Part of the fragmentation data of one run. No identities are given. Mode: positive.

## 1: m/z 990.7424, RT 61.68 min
972.852/1.00
935.209/0.07
932.840/0.09
930.487/0.07
915.058/0.05
890.855/0.10
850.697/0.06
829.015/0.07
810.931/0.14
796.703/0.18
737.809/0.06
708.434/0.05
677.682/0.09
670.675/0.06
666.092/0.10
648.792/0.81
630.828/0.18
606.394/0.06
444.181/0.04
426.257/0.07
387.403/0.08
347.986/0.05

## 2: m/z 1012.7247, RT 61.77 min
1012.726/1.00
851.677/0.04
850.673/0.14

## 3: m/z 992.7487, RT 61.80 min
984.170/0.13
977.123/0.15
975.796/0.74
974.834/0.82
968.142/0.13
962.567/0.19
956.757/0.21
935.829/0.16
933.462/1.00
916.934/0.13
890.438/0.14
872.694/0.17
810.721/0.43
804.610/0.20
798.788/0.12
677.739/0.17
650.784/0.24
649.838/0.20
623.697/0.15
559.942/0.13
388.041/0.25
334.136/0.13

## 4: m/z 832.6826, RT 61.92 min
472.356/0.03
446.339/0.06
387.289/0.26
361.273/0.07
348.362/0.04
185.077/0.05
184.073/1.00
124.999/0.03
119.085/0.02

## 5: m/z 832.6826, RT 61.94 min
814.620/0.22
789.607/0.06
774.620/0.06
773.536/0.07
691.562/0.10
647.659/0.06
633.658/0.08
472.345/0.68
446.332/1.00
387.344/0.25
361.236/0.08
355.079/0.02
183.969/0.07

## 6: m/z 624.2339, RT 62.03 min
606.616/0.20
605.645/0.06
369.122/0.05
355.069/0.06
341.014/0.03
340.358/0.05
313.114/0.02
299.062/0.21
295.102/0.23
284.294/0.09
281.051/0.31
266.284/0.05
239.095/0.26
225.043/0.60
221.084/1.00
209.012/0.04
207.032/0.22
167.055/0.04
149.045/0.38
147.065/0.14

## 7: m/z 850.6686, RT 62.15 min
791.675/0.07
709.695/1.00
184.006/0.33

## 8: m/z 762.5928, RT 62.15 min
322.346/0.05
186.077/0.04
185.077/0.10
184.073/1.00
124.999/0.06

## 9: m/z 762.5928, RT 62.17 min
663.616/0.03
638.758/0.04
621.660/0.03
577.600/0.10
185.997/0.04
184.990/0.14
184.028/1.00

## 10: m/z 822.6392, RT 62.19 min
779.630/0.25
763.620/1.00
681.648/0.14
642.697/0.03
639.638/0.03
183.976/0.15

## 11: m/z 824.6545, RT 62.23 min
765.596/0.18
764.611/0.11
683.618/1.00
183.962/0.80

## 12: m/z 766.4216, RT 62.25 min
723.530/0.14
707.498/0.09
668.473/0.07
625.559/0.04
603.574/0.07
455.252/0.03
321.315/0.05
307.298/0.04
295.317/0.03
293.281/0.03
279.268/0.08
185.077/0.04
184.073/1.00
164.008/0.24
146.981/0.16
145.997/0.03
135.116/0.03
121.101/0.04
120.966/0.17
109.101/0.03
97.101/0.03
95.085/0.03

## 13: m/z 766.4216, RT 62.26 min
749.727/0.04
748.731/0.03
723.571/1.00
707.510/0.63
668.435/0.13
643.609/0.05
642.612/0.03
641.597/0.04
625.573/0.18
603.658/0.04
428.285/0.03
414.328/0.03
406.385/0.03
183.948/0.13

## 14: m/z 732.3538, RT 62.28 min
732.353/1.00
358.754/0.02
269.054/0.02
246.051/0.01
235.805/0.02
223.272/0.02
190.798/0.02
184.073/0.70
176.159/0.01
132.905/0.02

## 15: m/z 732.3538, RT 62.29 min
714.830/0.08
713.803/0.04
591.677/0.13
394.403/0.05
393.320/0.06
392.446/0.07
183.991/1.00

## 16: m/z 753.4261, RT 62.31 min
735.731/0.30
734.990/0.06
710.578/0.82
709.575/0.97
694.539/0.05
655.693/0.24
629.634/0.55
628.665/0.58
612.614/0.39
611.562/0.10
459.334/0.05
414.347/0.16
393.318/0.79
392.308/1.00
390.392/0.07
389.419/0.04
365.303/0.12
364.251/0.15
362.308/0.22
361.280/0.17
184.085/0.06
163.947/0.06

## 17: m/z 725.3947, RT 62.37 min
708.389/0.60
707.092/0.05
351.965/0.04
351.346/1.00
349.994/0.03
340.018/0.22
333.349/0.28

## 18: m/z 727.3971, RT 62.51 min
710.546/1.00
709.839/0.44
708.843/0.08
668.552/0.45
666.939/0.07
651.387/0.06
598.731/0.11
586.718/0.08
581.358/0.16
533.592/0.06
481.445/0.06
454.328/0.12
453.531/0.10
365.362/0.08
364.305/0.07
351.388/0.81
342.125/0.38
341.221/0.08
340.002/0.29
334.413/0.10
333.203/0.10
237.291/0.08

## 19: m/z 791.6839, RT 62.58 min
773.741/0.05
772.767/0.03
606.626/0.35
605.655/0.05
186.003/0.05
184.991/0.22
183.997/1.00

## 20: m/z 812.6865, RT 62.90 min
753.616/0.07
752.616/0.07
650.685/0.29
649.731/0.49
648.717/0.10
634.689/0.07
633.677/0.11
632.697/0.69
631.756/1.00
630.824/0.23
620.714/0.03
619.725/0.05
265.248/0.03
264.238/0.03

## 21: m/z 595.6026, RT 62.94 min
577.701/0.15
576.724/0.03
329.388/0.14
328.376/0.26
327.398/0.15
312.319/0.08
311.345/0.56
310.375/1.00

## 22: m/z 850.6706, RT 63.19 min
850.673/0.71
667.620/0.02
184.073/1.00
125.000/0.03

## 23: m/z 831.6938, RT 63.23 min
814.690/0.20
789.616/0.06
691.649/0.03
633.670/0.02
448.360/1.00
446.415/0.02
385.255/0.22
184.953/0.03
183.973/0.20

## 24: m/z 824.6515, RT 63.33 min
766.519/0.03
765.707/1.00
764.810/0.15
701.595/0.02
683.714/0.60
662.859/0.03
644.733/0.06
641.791/0.05
184.035/0.66

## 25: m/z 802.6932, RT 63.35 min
185.077/0.12
184.073/1.00
125.000/0.03

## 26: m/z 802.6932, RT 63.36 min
784.809/0.10
783.828/0.04
759.665/0.04
661.745/0.05
603.637/0.02
185.008/0.14
184.027/1.00

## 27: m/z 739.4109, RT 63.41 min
722.243/0.50
721.054/0.05
679.533/0.03
641.599/0.07
640.597/0.18
619.680/0.07
618.646/0.16
617.982/0.02
615.670/0.03
614.599/0.16
600.680/0.02
593.526/0.04
592.679/0.13
591.671/0.02
498.344/0.02
470.321/0.05
442.261/0.03
441.276/0.02
370.393/0.04
365.316/1.00
347.330/0.28
339.967/0.25

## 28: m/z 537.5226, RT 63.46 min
520.273/0.09
519.537/0.17
447.488/0.05
397.419/0.04
379.414/0.14
351.423/0.11
297.326/0.37
281.224/1.00
263.235/0.32
257.262/0.07
239.176/0.16
225.150/0.37
183.086/0.10
169.069/0.16
155.033/0.25
151.049/0.04
141.001/0.22
137.048/0.05
127.029/0.12
122.988/0.06
113.039/0.10
99.036/0.12

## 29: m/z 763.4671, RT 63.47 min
322.014/0.06
186.078/0.04
185.077/0.12
184.073/1.00
125.000/0.03
109.101/0.03
97.101/0.03
95.085/0.03

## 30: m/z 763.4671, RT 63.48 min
746.304/0.33
744.947/0.05
665.750/0.07
643.809/0.04
639.626/0.06
622.712/0.08
621.714/0.09
620.779/0.03
617.725/0.06
578.505/0.03
508.210/0.04
507.151/0.03
506.216/0.04
505.376/0.03
407.392/1.00
389.411/0.39
321.972/0.22
283.020/0.05
282.094/0.03
281.043/0.03
185.045/0.08
183.986/0.50

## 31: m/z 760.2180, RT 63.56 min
431.087/0.06
417.034/0.10
415.036/0.07
396.355/0.11
395.352/0.09
368.324/0.10
367.321/0.10
359.028/0.05
357.067/0.06
355.070/0.08
343.016/0.07
341.017/0.08
340.292/0.14
339.289/0.15
301.059/0.05
299.061/0.11
283.048/0.09
282.051/0.06
281.051/0.18
221.084/0.09
184.073/1.00
149.045/0.11

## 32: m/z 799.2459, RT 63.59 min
781.720/0.08
780.837/0.05
755.644/0.04
740.656/0.23
739.617/1.00
738.758/0.17
737.998/0.02
710.821/0.02
658.766/0.08
657.738/0.11
618.756/0.03
615.705/0.03
504.395/0.02
385.351/0.03
184.955/0.07
183.962/0.94

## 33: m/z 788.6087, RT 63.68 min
770.831/0.02
647.718/0.19
646.750/0.03
603.628/0.06
184.884/0.04
184.018/1.00

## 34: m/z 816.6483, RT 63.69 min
799.755/0.04
759.654/0.03
758.645/0.04
376.425/0.03
184.989/0.15
184.002/1.00

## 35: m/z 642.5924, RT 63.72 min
629.823/0.07
624.619/1.00
593.160/0.07
509.365/0.06
503.813/0.07
494.151/0.07
463.916/0.06
428.895/0.07
391.728/0.06
383.321/0.08
379.663/0.06
342.129/0.07
292.299/0.10
278.285/0.13
264.265/0.14
232.792/0.07
219.211/0.06
184.796/0.05
161.929/0.06
158.088/0.06

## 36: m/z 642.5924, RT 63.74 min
626.407/0.03
625.600/1.00
624.711/0.74
607.619/0.74
606.730/0.07
605.916/0.03
584.557/0.03
583.403/0.02
582.420/0.02
537.695/0.09
509.553/0.03
495.652/0.04
397.377/0.03
383.343/0.05
369.222/0.07
355.366/0.07
343.392/0.15
342.282/0.27
341.301/0.40
340.366/0.25
339.292/0.17
278.334/0.03

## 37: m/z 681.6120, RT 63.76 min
672.979/0.09
664.664/0.45
663.678/1.00
646.878/0.09
645.623/0.06
638.091/0.08
625.545/0.18
623.556/0.18
621.519/0.09
618.787/0.05
594.687/0.06
583.502/0.09
561.587/0.09
557.568/0.05
537.314/0.09
509.467/0.05
413.257/0.05
410.309/0.05
387.402/0.06
311.313/0.09
305.218/0.05
267.233/0.05

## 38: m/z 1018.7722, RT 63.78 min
1001.987/0.12
1000.838/1.00
982.586/0.22
960.855/0.28
959.916/0.41
958.986/0.25
930.022/0.13
878.674/0.22
856.711/0.78
848.778/0.12
789.909/0.13
784.765/0.12
782.701/0.14
768.591/0.15
755.447/0.14
675.604/0.11
436.420/0.20
413.999/0.20
408.334/0.25
407.454/0.17
379.136/0.19
280.252/0.17

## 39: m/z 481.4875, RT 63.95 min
427.494/1.00
424.751/0.05
405.492/0.13
308.353/0.05
294.330/0.04
266.283/0.04
265.273/0.04
251.275/0.03
238.241/0.04
237.299/0.04
224.223/0.04
223.131/0.05
209.195/0.04
195.197/0.04
192.203/0.03
181.168/0.04
167.144/0.04
153.120/0.04
149.139/0.04
125.101/0.04
111.137/0.06
109.114/0.04

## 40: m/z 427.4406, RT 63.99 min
407.455/0.69
357.366/0.76
356.406/0.38
343.332/0.84
342.383/0.53
329.323/0.98
328.321/0.59
315.283/1.00
314.310/0.77
301.289/0.82
300.270/0.71
287.230/0.71
286.264/0.90
273.210/0.62
272.250/0.72
259.196/0.56
258.229/0.71
245.184/0.37
244.192/0.69
231.153/0.37
230.167/0.52
216.156/0.37

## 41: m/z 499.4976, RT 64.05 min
481.575/1.00
480.703/0.11
479.714/0.03
439.471/0.03
427.654/0.07
426.486/0.03
425.456/0.02

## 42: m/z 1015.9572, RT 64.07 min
998.038/1.00
992.961/0.15
988.904/0.19
972.788/0.23
958.414/0.25
957.049/0.25
956.045/0.47
930.864/0.34
927.058/0.23
909.808/0.23
892.676/0.19
878.875/0.14
853.946/0.14
845.844/0.15
801.960/0.20
796.771/0.21
773.716/0.14
708.597/0.15
691.887/0.14
688.605/0.13
433.682/0.23
408.454/0.16

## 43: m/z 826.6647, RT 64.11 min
808.577/0.03
791.472/0.03
783.630/0.16
767.695/1.00
766.721/0.20
725.524/0.04
685.679/0.30
664.848/0.03
646.691/0.06
645.449/0.03
643.757/0.03
627.591/0.21
222.025/0.03
183.991/0.98

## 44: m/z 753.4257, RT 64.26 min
736.295/0.43
735.008/0.05
379.370/1.00
378.341/0.03
361.375/0.34
339.976/0.22

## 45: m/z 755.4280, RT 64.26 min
738.980/0.02
738.358/0.93
736.878/0.05
735.800/0.04
712.892/0.02
695.524/0.03
381.386/0.75
380.331/0.59
379.373/1.00
378.288/0.03
362.442/0.11
361.355/0.33
342.054/0.17
341.033/0.07
339.981/0.18
252.238/0.02
251.208/0.03

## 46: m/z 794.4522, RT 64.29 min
751.559/0.04
735.529/0.10
670.610/0.03
611.536/0.03
589.555/0.03
307.299/0.03
185.077/0.03
184.073/1.00
164.008/0.04
146.982/0.13
125.000/0.02
120.966/0.03

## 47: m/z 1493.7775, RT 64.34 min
1476.115/0.85
1431.795/0.31
1213.970/0.71
931.349/0.16
921.689/0.30
919.824/0.14
902.654/0.30
895.800/0.89
893.402/0.48
891.882/0.24
877.621/0.70
873.810/0.40
774.665/1.00
761.930/0.26
749.990/0.21
746.555/0.38
733.678/0.37
719.707/0.34
717.477/0.40
715.575/0.24

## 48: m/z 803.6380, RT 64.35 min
663.293/0.02
662.643/1.00
661.750/0.17
183.989/0.23

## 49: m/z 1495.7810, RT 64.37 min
1482.124/0.19
1477.676/0.35
1461.359/0.23
1437.044/0.15
1413.944/0.22
1294.073/0.16
1247.782/0.18
1241.896/0.15
1181.946/0.17
1144.967/0.27
931.691/0.41
897.479/0.40
893.412/0.31
873.657/1.00
816.738/0.41
776.276/0.18
756.812/0.20
745.449/0.23
723.583/0.15
623.722/0.46
617.522/0.14
599.561/0.68

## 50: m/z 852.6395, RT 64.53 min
711.628/0.26
425.399/0.28
330.279/0.03
203.179/0.05
184.073/1.00
133.101/0.02
125.000/0.03
119.085/0.03
109.101/0.02
95.085/0.04
91.054/0.02

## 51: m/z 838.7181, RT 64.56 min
780.616/0.08
677.664/0.05
661.669/0.09
659.653/0.21
658.650/0.03
656.624/0.16
655.620/0.05
647.652/0.05
385.387/0.02
384.384/0.03
311.314/0.06
310.310/0.09
293.303/0.66
292.300/1.00
281.303/0.13
280.300/0.20
184.073/0.06
146.982/0.04

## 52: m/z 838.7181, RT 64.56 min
780.698/0.22
779.753/0.15
677.752/0.46
676.758/0.12
661.760/0.11
660.738/0.03
659.752/1.00
658.874/0.31
647.772/0.05
292.322/0.03

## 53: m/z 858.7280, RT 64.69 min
858.726/0.28
849.755/0.05
840.748/0.30
840.116/0.07
816.693/0.10
815.626/1.00
800.728/0.04
799.557/0.13
798.729/0.07
771.494/0.04
760.695/0.05
735.741/0.05
717.685/0.17
695.874/0.05
673.615/0.13
659.660/0.07
496.351/0.11
479.844/0.04
474.368/0.35
465.436/0.03
385.298/0.06
183.945/0.32

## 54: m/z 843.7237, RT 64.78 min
825.805/0.20
784.633/0.04
186.029/0.02
184.996/0.07
183.990/1.00

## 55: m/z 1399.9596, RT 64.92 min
1393.231/0.84
1382.030/0.47
1381.402/0.80
1355.365/0.48
1324.096/0.48
1242.507/0.35
1004.017/0.36
924.918/0.47
878.536/0.59
866.736/0.40
853.545/0.66
852.723/0.52
851.869/0.53
850.781/0.78
848.537/0.46
831.714/0.33
824.877/0.38
823.577/1.00
822.673/0.98
675.814/0.35
575.604/0.52
550.429/0.40

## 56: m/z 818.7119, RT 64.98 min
800.837/0.12
759.639/0.03
633.666/0.04
186.048/0.04
185.006/0.16
184.028/1.00

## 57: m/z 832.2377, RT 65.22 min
429.088/0.06
418.994/0.03
415.036/0.25
400.984/0.11
359.028/0.16
355.070/1.00
344.977/0.07
341.017/0.25
326.965/0.06
299.062/0.31
285.010/0.17
281.051/0.47
266.999/0.12
239.095/0.14
225.043/0.14
221.084/0.45
207.032/0.06
186.078/0.05
185.077/0.11
184.073/0.82
149.045/0.28
147.066/0.08

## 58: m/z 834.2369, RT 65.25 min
417.035/0.16
415.037/0.15
359.027/0.12
357.067/0.51
356.070/0.43
355.070/0.87
343.016/0.15
341.017/0.21
300.062/0.11
299.061/0.29
285.009/0.22
283.049/0.15
282.051/0.18
281.051/0.42
239.095/0.18
225.043/0.18
223.081/0.12
222.085/0.12
221.084/0.62
184.073/1.00
149.045/0.39
147.065/0.15

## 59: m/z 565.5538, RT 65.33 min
547.600/0.10
536.700/0.07
407.422/0.13
379.334/0.15
351.311/0.10
309.303/1.00
297.236/0.45
291.252/0.55
281.299/0.14
257.252/0.08
253.306/0.40
239.244/0.16
211.170/0.07
197.161/0.21
183.078/0.28
169.091/0.23
155.071/0.19
151.098/0.06
141.081/0.17
137.104/0.06
126.987/0.15
113.077/0.19

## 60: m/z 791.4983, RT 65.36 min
774.567/0.22
773.698/0.12
772.701/0.05
761.628/0.02
732.706/0.02
731.681/0.04
693.767/0.07
671.691/0.03
667.668/0.14
650.730/0.05
649.790/0.03
645.784/0.11
606.616/0.78
605.629/0.13
435.456/1.00
417.439/0.49
371.070/0.03
321.989/0.21
319.330/0.02
186.055/0.02
184.979/0.07
183.976/0.29

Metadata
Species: Homo sapiens
Mass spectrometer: LTQ Orbitrap Velos
Study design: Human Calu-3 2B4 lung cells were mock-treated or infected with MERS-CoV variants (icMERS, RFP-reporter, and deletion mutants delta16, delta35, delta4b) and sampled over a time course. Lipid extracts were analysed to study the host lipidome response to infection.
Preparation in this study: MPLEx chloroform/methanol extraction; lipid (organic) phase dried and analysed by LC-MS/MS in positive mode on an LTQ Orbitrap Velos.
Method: lipidomics, positive mode
Treatment: MERS-CoV delta4b mutant infection
Material: Calu-3 2B4 cells
Time: 7 hours
Dataset: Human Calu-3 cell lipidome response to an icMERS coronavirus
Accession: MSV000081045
